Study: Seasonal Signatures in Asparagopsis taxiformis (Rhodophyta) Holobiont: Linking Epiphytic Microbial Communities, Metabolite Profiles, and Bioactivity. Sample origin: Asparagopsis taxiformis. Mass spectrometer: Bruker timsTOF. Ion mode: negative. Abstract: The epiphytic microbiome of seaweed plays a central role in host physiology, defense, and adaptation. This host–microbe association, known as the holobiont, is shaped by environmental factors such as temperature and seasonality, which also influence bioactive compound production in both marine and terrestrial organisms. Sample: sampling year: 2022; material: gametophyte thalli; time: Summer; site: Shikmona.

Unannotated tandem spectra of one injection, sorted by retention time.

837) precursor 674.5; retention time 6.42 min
intense (> 33 %): m/z 298.8 498.7 418.7 514.7 159.8 500.6 594.6 416.7 516.7 160.8 252.8 592.6 496.7 419.7 512.7 579.6
moderate (8–33 %): m/z 250.8 497.6 157.8 256.9 512.7 336.8 338.8 300.8 499.7 674.5 420.7 417.7

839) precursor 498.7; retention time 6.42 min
intense (> 33 %): m/z 126.9

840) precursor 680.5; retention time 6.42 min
intense (> 33 %): m/z 462.7 516.7 254.8 382.8 116.9 300.8 420.7 338.8 339.8 419.0 596.6 518.7

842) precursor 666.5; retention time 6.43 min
intense (> 33 %): m/z 126.9

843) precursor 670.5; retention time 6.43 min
intense (> 33 %): m/z 512.7 416.7 496.7 252.8 498.6 495.6 335.8 159.8 510.7 414.7 670.5 336.8 250.8 497.7
moderate (8–33 %): m/z 224.8 157.8 296.8 514.7 590.6 419.7 298.8 376.7 418.7 592.6 494.7 657.5 158.8 172.9

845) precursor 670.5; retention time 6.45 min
intense (> 33 %): m/z 496.7 512.7 416.7 159.8 250.8 417.7 336.8 296.8 495.6 298.8 514.7 590.6 252.8 592.6 510.7 157.8 494.7 497.7 334.8 418.7
moderate (8–33 %): m/z 498.7 158.8 575.6 126.9 510.7 160.8 256.9 497.6

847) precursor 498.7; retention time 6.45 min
intense (> 33 %): m/z 126.9

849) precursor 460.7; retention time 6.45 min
intense (> 33 %): m/z 126.9

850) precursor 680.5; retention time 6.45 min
intense (> 33 %): m/z 126.9 159.8 418.7 502.6 516.7 500.6 298.8 460.7 501.6 419.7 518.7 598.6 421.7 161.8 462.8 596.6 162.8 254.8 420.7 680.6

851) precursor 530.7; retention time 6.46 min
intense (> 33 %): m/z 126.9 160.8

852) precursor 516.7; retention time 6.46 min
intense (> 33 %): m/z 126.9 160.8

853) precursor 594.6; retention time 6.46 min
intense (> 33 %): m/z 126.9 151.0

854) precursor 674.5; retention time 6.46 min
intense (> 33 %): m/z 498.7 514.7 416.7 252.8 298.8 418.7 159.8 496.7 338.8 500.6 336.8 594.6 512.7 592.6
moderate (8–33 %): m/z 419.7 516.7 158.8 160.8 157.8 254.8 417.7 162.8 497.6 250.8 334.8 300.8 420.7 415.7

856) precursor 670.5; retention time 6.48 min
intense (> 33 %): m/z 496.7 512.7 414.7 416.7 157.8 590.6 160.8 498.6
moderate (8–33 %): m/z 298.8 514.7 296.8 250.8 252.8 495.6 252.8 334.8 159.8 510.7 575.6 338.8 417.7 494.7 592.6 508.7 497.7 655.5 577.6 510.7

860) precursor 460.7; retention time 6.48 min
intense (> 33 %): m/z 126.9 334.9

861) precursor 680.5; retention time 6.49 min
intense (> 33 %): m/z 126.9 422.7 162.8 462.7 300.8 516.7 518.7 390.8
moderate (8–33 %): m/z 300.8 421.7 420.7 596.6 229.9 663.5

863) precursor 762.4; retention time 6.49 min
intense (> 33 %): m/z 638.5 126.9 636.5 478.7 556.6 476.7 558.6 396.8
moderate (8–33 %): m/z 426.8 267.0 554.6 216.8 218.9 398.8 480.7 269.0 462.7 250.9 252.5 318.9 640.5 267.0 480.7 220.9 158.8 390.8 440.7 240.9

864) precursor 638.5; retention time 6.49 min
intense (> 33 %): m/z 126.9 154.1 558.6

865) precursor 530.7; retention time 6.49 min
intense (> 33 %): m/z 126.9

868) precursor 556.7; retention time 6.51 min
intense (> 33 %): m/z 126.9 354.9 256.9 368.9

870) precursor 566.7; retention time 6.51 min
intense (> 33 %): m/z 126.9 299.1

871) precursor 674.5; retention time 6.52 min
intense (> 33 %): m/z 514.7 516.7 252.8 500.6 159.8 498.7 418.7 298.8 594.6 496.7 512.7 416.7
moderate (8–33 %): m/z 497.6 499.7 296.8 338.8 160.8 157.8 300.8 420.7 592.6 417.7 503.7 254.8 336.8 515.7 117.9 161.8

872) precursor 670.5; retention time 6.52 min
intense (> 33 %): m/z 512.7 416.7 592.6 250.8 417.7 496.7 158.8 498.6 514.7 415.7 494.7 510.7 157.8 414.7 510.7 252.8 590.6 418.7 508.7 338.8 126.9 335.8 328.8 497.7 116.9 392.8 657.5
moderate (8–33 %): m/z 160.8

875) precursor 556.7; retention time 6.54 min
intense (> 33 %): m/z 172.8 178.0 233.0 270.8 426.4 257.9

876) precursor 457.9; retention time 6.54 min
intense (> 33 %): m/z 126.9

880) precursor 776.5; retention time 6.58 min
intense (> 33 %): m/z 558.7 556.7 560.7 390.7 559.7
moderate (8–33 %): m/z 557.7 776.5 392.7 164.9 394.7 562.7 166.9 554.7 555.7 774.5 391.8 364.8 476.7 561.7
faint (≤ 8 %): m/z 556.7 248.9 126.9

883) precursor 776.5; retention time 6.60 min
intense (> 33 %): m/z 558.7 556.7 560.7
moderate (8–33 %): m/z 392.7 557.7 559.7 390.7 164.9 166.9 776.5
faint (≤ 8 %): m/z 391.7 388.7 479.7 774.5 562.7 559.6 562.7 353.8 277.2 554.7 561.7 558.7

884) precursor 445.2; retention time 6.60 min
intense (> 33 %): m/z 126.9 169.0

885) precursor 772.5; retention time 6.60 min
intense (> 33 %): m/z 556.7 558.7
moderate (8–33 %): m/z 390.7 554.7 555.7 557.7 557.7 328.9 126.9 460.7
faint (≤ 8 %): m/z 474.8 164.9 326.9 388.8 387.7 772.5 366.8 472.8

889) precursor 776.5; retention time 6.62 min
intense (> 33 %): m/z 558.7 560.7 556.7
moderate (8–33 %): m/z 557.7 392.7 390.7 559.7 394.7 164.9 393.7 166.9 555.7 562.7 776.5 391.7 774.5 126.9 560.7
faint (≤ 8 %): m/z 561.7 554.7 389.7 366.7 395.8 387.7 556.6
